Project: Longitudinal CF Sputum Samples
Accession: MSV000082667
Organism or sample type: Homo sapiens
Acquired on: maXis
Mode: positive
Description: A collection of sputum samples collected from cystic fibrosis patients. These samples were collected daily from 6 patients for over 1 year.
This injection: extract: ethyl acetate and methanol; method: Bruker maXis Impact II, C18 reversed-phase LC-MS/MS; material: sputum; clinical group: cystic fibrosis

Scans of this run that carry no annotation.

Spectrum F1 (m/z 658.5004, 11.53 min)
225.0760:16 227.0919:16 264.1248:17 265.1295:16 416.2456:14 434.2508:54 546.3757:219 547.3791:77 656.4875:28 658.5004:999

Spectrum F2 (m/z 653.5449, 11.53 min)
163.1104:55 190.1231:82 192.1378:189 218.1176:42 236.1301:100 264.1225:999 265.1266:193 266.1257:30 282.1332:328 283.1378:41

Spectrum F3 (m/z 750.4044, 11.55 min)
709.3790:999 710.3813:481 711.3785:521 712.3813:164 748.5267:65

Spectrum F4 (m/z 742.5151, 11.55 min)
184.0760:151 290.1440:36 308.1476:97 309.1517:49 575.4261:36 682.4988:38 739.4869:999 740.4924:684 740.6367:32 742.5193:310

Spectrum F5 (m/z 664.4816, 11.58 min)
225.0744:225 227.0906:169 228.0961:192 551.3495:306 552.3718:171 603.4510:263 660.5070:173 661.4664:512 662.4695:410 664.4775:999

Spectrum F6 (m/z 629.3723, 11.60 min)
207.0449:22 239.0881:23 285.0396:20 425.2273:20 439.2044:27 440.2171:22 497.2788:27 552.8521:19 602.4297:22 629.3721:999

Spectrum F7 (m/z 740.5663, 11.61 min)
86.0929:78 184.0731:271 262.1451:118 269.1049:77 306.1323:164 308.1498:152 575.4284:999 576.4330:399 577.4261:146 740.5561:260

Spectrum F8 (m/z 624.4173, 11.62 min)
383.1385:94 439.2100:229 440.2011:110 495.2667:999 496.2658:138 551.3257:550 552.3354:131 607.3911:228 608.3876:117 622.0213:162

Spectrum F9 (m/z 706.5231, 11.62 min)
177.0855:125 184.0702:194 482.2665:73 550.4073:104 551.4100:75 594.3979:92 594.4315:77 595.4035:257 703.5713:106 706.5228:999

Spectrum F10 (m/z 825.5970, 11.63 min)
345.2295:233 388.2444:191 389.2155:226 478.3185:136 573.4891:160 639.4421:148 697.4803:204 756.5446:587 757.5675:242 825.5951:999

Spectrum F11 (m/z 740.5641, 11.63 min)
184.0733:357 264.1574:268 288.1261:155 302.2076:146 306.1365:184 308.1468:189 326.1588:205 575.4301:999 576.4294:438 740.5665:297

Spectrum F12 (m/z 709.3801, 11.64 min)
260.1264:90 301.1732:91 436.2681:207 449.3400:82 550.4336:92 594.3984:108 706.5226:999 707.4289:95 707.5294:525 709.3813:331
